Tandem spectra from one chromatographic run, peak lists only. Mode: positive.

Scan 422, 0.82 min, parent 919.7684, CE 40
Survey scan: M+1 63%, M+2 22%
91.055 59%, 212.237 22%, 304.300 100%

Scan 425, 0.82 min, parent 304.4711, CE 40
58.066 33%, 65.039 2%, 91.055 100%, 212.237 25%

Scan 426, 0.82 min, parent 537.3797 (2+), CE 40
80.055 7%, 85.102 11%, 87.045 17%, 89.060 100%, 102.068 5%, 124.081 4%,
131.071 4%, 133.086 60%, 155.099 5%, 177.112 27%, 199.125 12%, 221.139 21%,
243.151 6%, 450.275 4%

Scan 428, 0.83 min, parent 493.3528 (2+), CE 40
71.086 13%, 73.029 20%, 73.065 4%, 80.055 6%, 85.102 15%, 87.045 13%,
89.060 100%, 102.068 5%, 133.086 57%, 155.099 5%, 177.112 26%, 199.125 12%,
221.138 17%, 406.248 9%

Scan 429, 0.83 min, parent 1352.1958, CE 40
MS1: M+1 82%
212.237 13%, 304.300 100%

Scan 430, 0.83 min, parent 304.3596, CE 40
58.066 34%, 65.039 2%, 91.055 100%, 212.237 24%

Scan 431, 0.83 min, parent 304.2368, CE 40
58.066 34%, 91.055 100%, 212.237 23%

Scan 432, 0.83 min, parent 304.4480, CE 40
58.066 33%, 65.039 2%, 91.055 100%, 212.237 24%

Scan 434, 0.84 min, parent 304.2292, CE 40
58.066 33%, 91.055 100%, 212.237 23%

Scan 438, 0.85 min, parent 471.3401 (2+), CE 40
71.086 18%, 73.029 21%, 80.055 7%, 85.102 16%, 87.045 16%, 89.060 100%,
102.068 6%, 133.086 60%, 155.099 7%, 177.112 27%, 199.125 13%, 221.138 17%,
384.236 14%, 547.328 5%

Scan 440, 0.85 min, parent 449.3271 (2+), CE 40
71.086 18%, 73.029 17%, 80.055 6%, 85.102 18%, 87.045 13%, 89.060 100%,
102.068 6%, 133.086 57%, 155.099 6%, 177.112 23%, 199.125 12%, 221.139 15%,
362.223 13%, 503.307 5%

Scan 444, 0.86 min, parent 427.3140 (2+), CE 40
71.086 20%, 73.029 19%, 80.055 6%, 85.102 22%, 87.045 12%, 89.060 100%,
133.086 59%, 155.099 6%, 177.112 26%, 199.125 10%, 221.138 12%, 340.209 21%,
459.279 6%, 503.304 6%

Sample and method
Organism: Mus musculus
MS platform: Thermo Q Exactive Plus Orbitrap
Time: 8 weeks post-surgery
Material: heart
Treatment: sham surgery (control)
Method: positive ion mode, reversed phase C18
Genotype: Fgf21 floxed control (wild type)
Sample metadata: surgery: Sham
Dataset: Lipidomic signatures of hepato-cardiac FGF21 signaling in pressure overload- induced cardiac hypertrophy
